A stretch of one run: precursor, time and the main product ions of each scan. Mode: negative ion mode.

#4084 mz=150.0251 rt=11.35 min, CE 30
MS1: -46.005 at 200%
86.9837 (4)
104.0195 (67)
105.0158 (100)
122.9683 (4)
130.0167 (8)
131.0118 (18)

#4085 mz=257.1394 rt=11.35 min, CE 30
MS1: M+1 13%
68.0379 (2)
152.9960 (4)
170.9879 (3)
173.0012 (4)
176.9972 (3)
177.1268 (3)
193.0078 (6)
195.1388 (18)
197.0033 (3)
213.1503 (15)
216.9907 (44)
221.1174 (16)
228.9869 (3)
236.9973 (24)
239.1291 (100)
240.1319 (10)
251.1491 (2)
257.1397 (99)

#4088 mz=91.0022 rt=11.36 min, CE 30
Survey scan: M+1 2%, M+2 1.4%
60.9857 (100)

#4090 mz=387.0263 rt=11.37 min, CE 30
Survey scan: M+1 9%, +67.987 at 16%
62.9438 (6)
216.9875 (20)
222.9975 (48)
236.9970 (18)
243.0058 (100)
254.9866 (15)
263.0114 (67)
266.9881 (13)
282.9826 (49)
286.9936 (12)

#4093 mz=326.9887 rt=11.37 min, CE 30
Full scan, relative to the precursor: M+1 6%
52.0608 (2)
64.9784 (2)
92.9939 (4)
97.1062 (2)
132.8710 (2)
178.9905 (2)
195.0199 (2)
203.0122 (4)
216.9905 (5)
218.9870 (3)
219.9677 (3)
222.9972 (3)
242.9874 (100)
243.9896 (4)
266.9870 (34)
267.9881 (3)
286.9908 (11)
306.9798 (4)
326.9927 (3)

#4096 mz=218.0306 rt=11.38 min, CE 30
86.0085 (2)
87.0051 (5)
112.9837 (1)
131.0123 (1)
144.0314 (1)
145.0285 (1)
171.0303 (1)
172.0276 (3)
173.0247 (5)
178.9905 (1)
198.9985 (1)
200.0193 (2)
201.0160 (1)
218.0311 (100)

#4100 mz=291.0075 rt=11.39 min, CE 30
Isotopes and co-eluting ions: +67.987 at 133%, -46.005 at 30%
96.8616 (6)
107.0445 (6)
120.1515 (6)
130.0153 (42)
131.0122 (37)
144.0315 (7)
145.0285 (26)
166.9918 (12)
186.9975 (100)
201.0592 (7)
202.9903 (8)
204.9882 (30)
207.0046 (44)
210.9994 (12)
217.0330 (9)
218.0311 (18)
223.0003 (8)
230.9884 (20)
244.0294 (10)
246.0596 (10)
250.9944 (19)
261.0438 (9)
270.9798 (26)

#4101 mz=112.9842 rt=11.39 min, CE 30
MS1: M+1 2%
68.9943 (100)
112.9838 (5)

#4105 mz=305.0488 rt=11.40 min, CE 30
120.0441 (2)
129.0199 (3)
130.0167 (11)
131.0122 (11)
154.9915 (11)
173.0269 (33)
174.0222 (100)
175.0193 (45)
178.9928 (5)
181.0085 (6)
192.9900 (7)
197.0033 (2)
201.0133 (7)
204.9910 (4)
216.9904 (11)
220.9828 (13)
224.9972 (8)
240.9919 (3)
243.0309 (6)
244.0268 (10)
244.9831 (20)
261.0439 (12)
262.0381 (14)
264.9922 (16)
284.9980 (3)
286.0413 (9)
287.0392 (47)
288.0336 (44)

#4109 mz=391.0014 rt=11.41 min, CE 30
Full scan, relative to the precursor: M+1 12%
180.1225 (4)
216.9875 (12)
266.9876 (100)
275.0358 (3)
286.9926 (35)
307.0002 (7)

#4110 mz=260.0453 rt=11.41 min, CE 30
128.0237 (5)
129.0199 (60)
130.0153 (100)
131.0124 (30)
154.9918 (4)
174.9976 (4)
187.0957 (3)
192.9878 (3)
216.0388 (11)
217.0329 (27)
218.0308 (9)
220.9835 (3)
240.9883 (3)
242.0346 (7)
243.0309 (13)
260.0461 (10)

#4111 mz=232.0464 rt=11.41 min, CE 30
59.0121 (2)
86.0085 (2)
87.0052 (5)
99.9244 (5)
101.0036 (4)
102.0037 (6)
102.9998 (2)
115.9194 (7)
116.9274 (4)
143.9511 (2)
144.9226 (4)
164.9958 (2)
166.9918 (4)
169.0076 (2)
172.9861 (2)
182.9856 (2)
186.9340 (2)
187.0432 (2)
187.9417 (3)
190.9916 (4)
192.9900 (4)
204.9882 (5)
210.9994 (5)
212.9961 (3)
218.9225 (3)
232.0475 (100)

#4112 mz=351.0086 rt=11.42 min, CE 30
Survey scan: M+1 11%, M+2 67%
70.9953 (6)
145.8320 (9)
187.0165 (13)
197.0033 (8)
198.9985 (10)
206.9875 (21)
214.9913 (10)
218.0311 (16)
219.0270 (45)
226.9921 (78)
232.9825 (11)
246.9993 (100)
250.9944 (13)
264.9884 (10)
267.0046 (30)
287.0166 (10)
288.0386 (9)
290.9869 (20)
310.9980 (8)

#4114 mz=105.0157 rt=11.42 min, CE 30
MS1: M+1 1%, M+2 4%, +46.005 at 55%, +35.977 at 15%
55.1758 (33)
71.2148 (100)
86.1024 (36)

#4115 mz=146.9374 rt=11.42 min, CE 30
52.2580 (32)
70.3266 (100)
102.9473 (91)
110.7440 (30)
133.1038 (33)

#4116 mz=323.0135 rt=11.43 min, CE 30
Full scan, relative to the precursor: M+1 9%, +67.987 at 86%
66.0064 (6)
78.9574 (8)
121.0282 (13)
130.9907 (50)
138.0914 (7)
154.9916 (8)
166.9918 (11)
178.9928 (10)
192.9876 (45)
198.9980 (74)
204.9882 (8)
214.9943 (10)
216.9875 (27)
219.0055 (100)
222.9814 (9)
234.9991 (14)
239.0099 (22)
242.9878 (21)
247.8337 (8)
254.9866 (12)
262.9949 (18)
282.9794 (45)
283.9876 (10)
302.9839 (12)

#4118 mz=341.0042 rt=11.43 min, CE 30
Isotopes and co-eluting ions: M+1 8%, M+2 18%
94.0654 (2)
112.9838 (2)
173.9634 (2)
204.9882 (2)
207.0045 (2)
214.9943 (5)
216.9904 (53)
217.9915 (2)
232.9825 (6)
236.9967 (100)
237.9968 (5)
240.9883 (6)
252.9901 (4)
254.9866 (4)
257.0024 (19)
260.9758 (4)
277.0103 (3)
280.9839 (8)
300.9879 (4)

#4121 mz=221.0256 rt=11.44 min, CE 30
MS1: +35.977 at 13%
87.9238 (5)
92.9939 (5)
103.9191 (8)
113.0008 (4)
131.0124 (3)
137.0005 (5)
145.0285 (3)
154.9912 (16)
157.0078 (2)
174.0243 (20)
175.0192 (64)
176.0185 (5)
178.1237 (100)
179.1269 (9)
181.0085 (4)
185.8743 (7)
191.0141 (2)
192.9900 (5)
200.9971 (2)

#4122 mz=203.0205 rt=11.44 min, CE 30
116.9946 (2)
129.0198 (6)
130.0153 (17)
157.0153 (35)
158.0109 (100)
174.0239 (3)
182.9859 (4)

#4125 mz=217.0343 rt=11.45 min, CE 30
86.0086 (5)
87.0051 (5)
113.0031 (1)
130.0153 (1)
144.0314 (1)
152.9960 (1)
171.0303 (2)
172.0273 (5)
176.9949 (1)
185.1171 (1)
197.0037 (2)
199.0229 (2)
200.0198 (3)
217.0330 (100)

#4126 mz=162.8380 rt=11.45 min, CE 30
63.0230 (2)
69.0607 (2)
92.9947 (5)
110.9022 (2)
118.9907 (36)
127.9960 (3)
142.9911 (8)
162.8381 (100)

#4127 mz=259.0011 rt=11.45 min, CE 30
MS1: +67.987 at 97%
102.9473 (6)
112.9837 (3)
128.0239 (22)
129.0199 (100)
130.0166 (60)
131.0124 (5)
142.9927 (4)
146.9373 (17)
154.9912 (16)
174.9974 (34)
178.9951 (3)
187.0966 (6)
190.9941 (4)
192.9904 (13)
195.0044 (8)
199.0011 (6)
210.9994 (3)
215.0422 (4)
216.0386 (25)
217.0357 (18)
218.9870 (7)
229.9927 (2)
230.9884 (3)
238.9924 (8)
241.0380 (8)
241.1481 (3)
242.0344 (15)
258.9997 (10)

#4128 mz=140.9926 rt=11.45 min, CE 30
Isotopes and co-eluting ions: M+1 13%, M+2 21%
51.5691 (93)
52.5195 (92)
53.4697 (91)
54.2943 (100)
108.0782 (94)

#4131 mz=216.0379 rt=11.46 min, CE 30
71.0589 (5)
78.9062 (2)
86.0085 (12)
87.0052 (4)
113.0031 (2)
130.0167 (2)
133.0091 (2)
146.9864 (2)
149.0014 (2)
152.9960 (3)
153.1271 (7)
171.0303 (4)
176.9972 (4)
185.1171 (3)
194.9863 (5)
197.0033 (5)
199.0224 (7)
216.0385 (100)

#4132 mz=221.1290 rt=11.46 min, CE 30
89.0042 (2)
92.9947 (3)
103.9191 (6)
113.0008 (4)
116.9946 (2)
131.0124 (3)
137.0005 (2)
154.9915 (8)
174.0244 (11)
175.0192 (49)
176.0185 (5)
178.1236 (100)
179.1270 (10)
181.0085 (2)
185.8743 (4)
192.9900 (3)
200.9971 (3)
203.0150 (3)

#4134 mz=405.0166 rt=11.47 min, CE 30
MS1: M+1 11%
167.1024 (6)
181.8848 (5)
217.0876 (5)
240.9884 (51)
254.9866 (16)
260.9959 (100)
281.0022 (53)
284.9798 (11)
301.0077 (12)
304.9846 (7)

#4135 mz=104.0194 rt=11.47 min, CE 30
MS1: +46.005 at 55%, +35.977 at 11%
68.4222 (36)
70.8050 (100)
75.0155 (29)
84.8114 (34)
85.4971 (30)
96.7586 (34)

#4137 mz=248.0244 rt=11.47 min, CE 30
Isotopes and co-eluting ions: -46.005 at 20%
102.9998 (8)
112.9849 (11)
115.0191 (8)
130.0167 (17)
130.9908 (30)
156.0124 (7)
164.9958 (6)
173.0271 (15)
174.0243 (86)
175.0194 (47)
176.9972 (16)
178.9928 (12)
180.9900 (13)
182.9880 (7)
188.9970 (11)
198.9985 (11)
201.0214 (17)
202.0196 (100)
203.0150 (60)
206.9875 (18)
209.0019 (15)
217.0330 (19)
218.0311 (92)
219.0260 (45)
220.0296 (15)
221.0267 (11)
226.9943 (25)
228.9902 (48)

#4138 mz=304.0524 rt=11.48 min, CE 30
120.0441 (14)
129.0185 (8)
130.0167 (16)
154.9916 (12)
172.0297 (16)
173.0271 (95)
174.0223 (100)
175.0194 (21)
178.9928 (11)
181.0085 (9)
194.9863 (11)
198.9985 (11)
214.9943 (7)
216.9905 (19)
219.0055 (11)
220.9833 (31)
223.0003 (10)
224.9973 (8)
242.0350 (7)
243.0309 (14)
244.9833 (31)
261.0398 (17)
262.0347 (8)
264.9917 (28)
282.9826 (14)
285.0482 (7)
286.0417 (42)
287.0401 (71)

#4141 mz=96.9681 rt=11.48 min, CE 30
71.0396 (3)
78.9574 (100)
79.9557 (5)

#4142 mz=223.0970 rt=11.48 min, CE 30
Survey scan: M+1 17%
70.9607 (3)
92.9947 (3)
108.9898 (2)
116.9946 (5)
139.0165 (2)
152.9960 (1)
154.9916 (5)
158.9856 (3)
166.9918 (1)
176.9799 (7)
179.1064 (11)
179.8408 (1)
182.9858 (21)
187.8709 (2)
194.1163 (2)
194.9889 (3)
202.9934 (14)
221.1889 (1)
223.0982 (100)

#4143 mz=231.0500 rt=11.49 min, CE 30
59.0125 (3)
68.9943 (4)
86.0085 (5)
87.0044 (3)
92.8758 (3)
99.9244 (12)
101.0036 (3)
115.9194 (10)
116.9274 (5)
144.9226 (5)
171.0049 (6)
182.9856 (9)
187.8709 (4)
190.9916 (23)
202.9930 (3)
210.9994 (32)
231.0482 (100)

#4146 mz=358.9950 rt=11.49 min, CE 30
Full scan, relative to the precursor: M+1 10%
98.9370 (2)
232.9825 (4)
235.0196 (3)
254.9864 (100)
255.9898 (4)
274.9902 (10)
278.9843 (5)
298.9919 (2)
315.0320 (2)
318.9772 (2)

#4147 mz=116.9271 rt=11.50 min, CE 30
71.9617 (5)
73.0284 (17)
99.9244 (14)
116.9275 (100)

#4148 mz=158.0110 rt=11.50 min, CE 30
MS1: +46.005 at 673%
50.9595 (3)
92.9939 (6)
97.0645 (7)
98.9286 (4)
102.9869 (11)
113.0601 (5)
114.9875 (13)
116.9394 (5)
129.0199 (4)
130.0153 (100)
131.0123 (99)
158.0107 (27)

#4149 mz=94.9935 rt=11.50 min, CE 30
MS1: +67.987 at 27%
51.2923 (12)
54.2355 (11)
56.8361 (14)
63.8211 (12)
66.0965 (14)
66.3516 (12)
68.6758 (12)
79.9557 (18)
94.9937 (100)

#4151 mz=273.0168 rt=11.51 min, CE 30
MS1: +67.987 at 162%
69.0329 (20)
113.0225 (20)
125.0973 (11)
129.0199 (35)
130.0153 (21)
131.0337 (12)
143.0349 (19)
144.0315 (15)
159.1017 (23)
164.9958 (13)
166.9918 (18)
169.0077 (79)
189.0143 (20)
192.9900 (15)
204.9910 (26)
208.9819 (13)
212.9961 (36)
232.9825 (100)
243.0309 (10)
252.9892 (67)
255.1218 (16)

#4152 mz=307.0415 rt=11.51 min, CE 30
83.0639 (2)
112.9849 (3)
120.0890 (3)
130.0167 (6)
131.0124 (20)
154.9916 (3)
170.9858 (2)
174.0242 (33)
175.0193 (100)
182.9856 (3)
192.9900 (3)
216.9906 (13)
217.8602 (3)
218.0311 (2)
220.9831 (5)
226.9952 (9)
242.9842 (5)
244.0294 (4)
245.0232 (8)
246.9993 (12)
251.1265 (2)
262.0388 (9)
263.0351 (12)
266.9867 (47)
286.9936 (7)
288.0332 (33)
289.0327 (42)
290.0382 (3)

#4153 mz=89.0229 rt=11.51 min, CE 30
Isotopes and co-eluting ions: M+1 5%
51.8576 (5)
55.4602 (4)
59.5750 (5)
60.9916 (10)
62.6065 (4)
70.9834 (4)
74.8027 (4)
77.3171 (4)
87.2366 (5)
89.0233 (100)

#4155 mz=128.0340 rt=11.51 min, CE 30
70.7107 (87)
94.2848 (33)
96.2246 (33)
97.7410 (29)
107.1328 (39)
111.7444 (31)
119.0387 (31)
128.0345 (100)

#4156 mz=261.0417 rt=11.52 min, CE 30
129.0199 (27)
130.0167 (100)
131.0123 (60)
217.0333 (18)
218.0313 (25)
219.0264 (4)
220.9831 (2)
240.9883 (3)
243.0314 (10)
244.0260 (9)
261.0398 (11)

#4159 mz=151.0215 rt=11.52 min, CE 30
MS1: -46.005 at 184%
92.9267 (4)
104.0195 (18)
105.0159 (100)
107.0487 (3)
131.0122 (16)

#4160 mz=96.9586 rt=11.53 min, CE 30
78.9575 (77)
79.9557 (4)
96.9584 (100)

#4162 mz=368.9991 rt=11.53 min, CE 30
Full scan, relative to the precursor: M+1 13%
72.9207 (6)
148.9996 (8)
150.1744 (6)
198.9985 (9)
202.9875 (7)
205.0077 (29)
216.9875 (21)
225.0131 (47)
236.9970 (18)
242.9878 (9)
244.9832 (79)
248.9961 (11)
264.9885 (100)
265.9937 (7)
269.0063 (9)
284.9980 (22)
288.9915 (11)
348.9915 (7)
359.9407 (7)

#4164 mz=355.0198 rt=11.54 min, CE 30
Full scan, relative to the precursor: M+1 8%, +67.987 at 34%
69.9799 (5)
92.9939 (8)
157.1834 (5)
158.9856 (5)
163.0413 (5)
190.9916 (7)
204.9883 (33)
210.9990 (52)
220.9831 (7)
226.9952 (4)
231.0051 (100)
232.9825 (6)
234.9820 (5)
242.9878 (5)
245.8949 (4)
251.0095 (38)
254.9905 (13)
266.9839 (6)
270.9798 (16)
274.9926 (10)
294.9774 (5)
312.0358 (8)

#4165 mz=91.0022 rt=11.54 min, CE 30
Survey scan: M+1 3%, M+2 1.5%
58.0425 (92)
63.1742 (100)

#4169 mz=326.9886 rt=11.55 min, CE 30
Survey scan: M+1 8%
67.0877 (3)
79.8825 (3)
122.9398 (3)
168.9888 (4)
203.0122 (4)
216.9875 (3)
220.9831 (5)
223.0193 (5)
242.9843 (100)
243.9860 (6)
246.9995 (6)
266.9870 (41)
267.9881 (4)
286.9936 (10)
307.0002 (6)
326.9871 (4)

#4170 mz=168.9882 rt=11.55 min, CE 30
58.0358 (9)
58.9485 (9)
72.9237 (13)
92.9939 (11)
109.0373 (10)
120.9890 (13)
125.0588 (11)
128.9935 (14)
149.0014 (17)
168.9888 (100)

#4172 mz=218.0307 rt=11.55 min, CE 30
86.0085 (2)
87.0052 (6)
112.9837 (1)
131.0123 (1)
132.9888 (1)
144.0314 (1)
145.0285 (1)
172.0271 (3)
173.0244 (4)
178.9905 (1)
197.0007 (1)
198.9985 (1)
200.0195 (1)
201.0160 (1)
218.0311 (100)

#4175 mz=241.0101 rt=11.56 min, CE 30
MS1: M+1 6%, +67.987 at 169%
62.9869 (8)
70.0021 (18)
137.0005 (12)
150.9138 (14)
154.9916 (61)
157.0079 (25)
177.0151 (10)
179.1428 (6)
180.9900 (11)
190.9916 (6)
192.9897 (25)
196.9823 (12)
197.1527 (46)
200.9971 (13)
203.9621 (6)
212.9135 (7)
220.9832 (100)
221.9867 (7)
223.1330 (8)

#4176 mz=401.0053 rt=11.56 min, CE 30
131.9821 (12)
145.0633 (11)
217.0087 (15)
228.9902 (22)
231.0051 (23)
237.0150 (62)
248.9961 (30)
256.9828 (100)
276.9929 (80)
296.9960 (58)
336.1779 (12)
352.6876 (12)
357.0435 (23)
383.0375 (40)
384.0350 (22)

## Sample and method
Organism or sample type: Homo sapiens
MS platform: Agilent 6545 QTOF
Genotype: control (empty vector)
Material: breast cancer cells
Extract: 80% methanol
Strain: MDA-MB-231
Run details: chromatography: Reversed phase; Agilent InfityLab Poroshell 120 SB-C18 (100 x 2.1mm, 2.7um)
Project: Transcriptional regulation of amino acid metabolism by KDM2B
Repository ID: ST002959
